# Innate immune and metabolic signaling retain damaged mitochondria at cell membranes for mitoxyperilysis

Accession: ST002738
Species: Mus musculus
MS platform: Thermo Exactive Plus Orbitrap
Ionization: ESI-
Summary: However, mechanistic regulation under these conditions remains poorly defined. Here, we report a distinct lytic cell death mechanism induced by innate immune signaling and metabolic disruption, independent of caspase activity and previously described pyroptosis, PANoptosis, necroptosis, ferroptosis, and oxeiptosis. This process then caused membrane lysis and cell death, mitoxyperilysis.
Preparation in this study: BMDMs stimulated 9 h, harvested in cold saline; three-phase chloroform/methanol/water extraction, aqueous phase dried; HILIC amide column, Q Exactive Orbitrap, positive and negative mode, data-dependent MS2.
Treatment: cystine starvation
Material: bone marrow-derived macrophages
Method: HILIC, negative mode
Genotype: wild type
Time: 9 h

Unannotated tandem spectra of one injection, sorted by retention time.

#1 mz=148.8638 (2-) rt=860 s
(105.0710,1%)
(130.9808,1%)
(148.8638,100%)

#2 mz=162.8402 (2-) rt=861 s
(162.8391,100%)

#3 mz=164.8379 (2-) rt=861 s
(72.0088,1%)
(148.0488,4%)
(164.8381,100%)

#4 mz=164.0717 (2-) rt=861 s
(72.0087,34%)
(91.0552,5%)
(103.0554,4%)
(147.0453,100%)
(164.0719,67%)

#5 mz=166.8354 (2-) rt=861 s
(148.9734,1%)
(166.8357,100%)

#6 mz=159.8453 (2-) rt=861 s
(159.8453,100%)
(160.8422,8%)

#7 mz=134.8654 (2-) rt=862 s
(134.8655,100%)
(134.8945,1%)
(135.0314,1%)

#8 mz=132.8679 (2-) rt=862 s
(132.8680,100%)
(132.8864,17%)

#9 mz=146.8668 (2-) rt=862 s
(52.4165,1%)
(146.8669,100%)

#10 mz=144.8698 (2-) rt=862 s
(53.7326,1%)
(72.9428,1%)
(83.0500,4%)
(101.0608,5%)
(144.8698,100%)

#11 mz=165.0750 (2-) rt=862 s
(72.0087,22%)
(148.0487,100%)
(165.0752,59%)

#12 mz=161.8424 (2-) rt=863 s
(161.8424,100%)
(162.8387,5%)

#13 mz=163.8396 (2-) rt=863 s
(72.0087,35%)
(91.0552,5%)
(147.0453,100%)
(163.8398,63%)

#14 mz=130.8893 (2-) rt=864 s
(69.0341,1%)
(87.0450,9%)
(113.0245,1%)
(130.8893,100%)

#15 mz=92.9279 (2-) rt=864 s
(92.9280,100%)
(93.0347,2%)

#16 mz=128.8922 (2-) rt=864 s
(57.0340,1%)
(59.0132,1%)
(67.0930,1%)
(85.0293,3%)
(101.0243,1%)
(128.8923,100%)

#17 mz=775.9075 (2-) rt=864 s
(112.0404,5%)
(113.0245,14%)
(119.0350,5%)
(126.0562,10%)
(138.0562,7%)
(142.0510,18%)
(143.0351,4%)
(154.0511,29%)
(161.0457,5%)
(168.0668,8%)
(170.0462,7%)
(179.0562,5%)
(290.0883,100%)
(291.0918,5%)
(536.5043,12%)
(860.6165,5%)
(1516.8386,10%)
(1517.8424,5%)

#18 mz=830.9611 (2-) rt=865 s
(126.0561,9%)
(138.0562,7%)
(142.0510,14%)
(143.0349,5%)
(144.8698,8%)
(154.0511,25%)
(168.0666,6%)
(170.0460,5%)
(179.0562,5%)
(290.0883,100%)
(291.0916,6%)
(646.6170,13%)
(1626.9363,10%)

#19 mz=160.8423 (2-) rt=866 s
(160.8422,100%)

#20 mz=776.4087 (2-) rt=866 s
(112.0404,5%)
(113.0245,13%)
(119.0350,5%)
(126.0561,11%)
(138.0561,7%)
(142.0511,16%)
(143.0350,6%)
(154.0511,28%)
(161.0457,5%)
(168.0668,7%)
(170.0462,6%)
(179.0563,4%)
(290.0883,100%)
(291.0916,11%)
(536.5048,13%)
(537.5087,4%)
(1516.8370,9%)
(1517.8417,9%)

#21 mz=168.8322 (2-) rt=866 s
(91.6330,2%)
(126.9036,2%)
(168.8325,100%)

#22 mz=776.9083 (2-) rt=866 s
(112.0405,7%)
(113.0245,13%)
(119.0350,5%)
(126.0561,12%)
(138.0561,7%)
(142.0510,20%)
(143.0350,6%)
(154.0511,27%)
(161.0455,4%)
(168.0668,7%)
(170.0461,6%)
(179.0563,5%)
(290.0883,100%)
(291.0918,16%)
(536.5046,11%)
(537.5084,6%)
(1516.8379,5%)
(1517.8412,9%)
(1518.8481,5%)

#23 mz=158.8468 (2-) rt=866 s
(97.0659,2%)
(115.0765,1%)
(158.8468,100%)

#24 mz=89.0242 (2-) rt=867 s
(59.0133,2%)
(71.0134,3%)
(87.0086,1%)
(89.0243,100%)
(91.6330,4%)

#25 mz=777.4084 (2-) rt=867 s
(112.0405,5%)
(113.0245,14%)
(119.0350,6%)
(126.0561,11%)
(138.0562,7%)
(142.0511,18%)
(143.0351,6%)
(150.0562,4%)
(154.0511,29%)
(168.0667,7%)
(170.0461,5%)
(179.0563,5%)
(290.0883,100%)
(291.0918,18%)
(292.0934,4%)
(536.5046,11%)
(537.5071,6%)
(1517.8455,5%)
(1518.8430,7%)

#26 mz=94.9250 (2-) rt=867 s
(72.2846,1%)
(79.9570,5%)
(94.9250,100%)
(113.7088,1%)

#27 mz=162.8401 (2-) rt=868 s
(162.8390,100%)

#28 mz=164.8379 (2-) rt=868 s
(148.0485,1%)
(164.8380,100%)

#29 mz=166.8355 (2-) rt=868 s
(148.9733,1%)
(166.8356,100%)

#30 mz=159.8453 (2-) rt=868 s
(159.8453,100%)
(160.8422,7%)

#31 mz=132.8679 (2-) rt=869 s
(132.8679,100%)

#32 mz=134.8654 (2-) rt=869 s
(134.8654,100%)
(134.8944,1%)
(135.0316,1%)

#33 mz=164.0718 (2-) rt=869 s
(72.0087,33%)
(147.0453,100%)
(164.0719,68%)

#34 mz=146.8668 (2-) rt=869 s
(146.8669,100%)
(147.0453,1%)
(147.0677,6%)

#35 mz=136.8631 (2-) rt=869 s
(93.0345,3%)
(136.8628,100%)

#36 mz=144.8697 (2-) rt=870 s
(59.0133,1%)
(72.9427,1%)
(83.0500,4%)
(101.0608,7%)
(144.8698,100%)

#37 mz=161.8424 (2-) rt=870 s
(91.6330,1%)
(161.8424,100%)

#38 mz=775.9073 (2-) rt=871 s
(112.0404,5%)
(113.0245,12%)
(119.0350,5%)
(126.0562,11%)
(138.0562,6%)
(142.0511,18%)
(143.0352,5%)
(154.0511,28%)
(161.0458,5%)
(168.0668,6%)
(170.0461,6%)
(179.0562,6%)
(290.0883,100%)
(291.0923,4%)
(536.5046,14%)
(698.5605,5%)
(860.6160,4%)
(1516.8398,10%)
(1517.8392,5%)

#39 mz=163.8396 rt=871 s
(72.0087,6%)
(91.0551,1%)
(147.0453,17%)
(163.8397,100%)

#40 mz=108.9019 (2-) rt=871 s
(59.1173,1%)
(63.8103,1%)
(94.9924,1%)
(108.9020,100%)
(112.1372,1%)
(123.0354,1%)
(126.1680,1%)
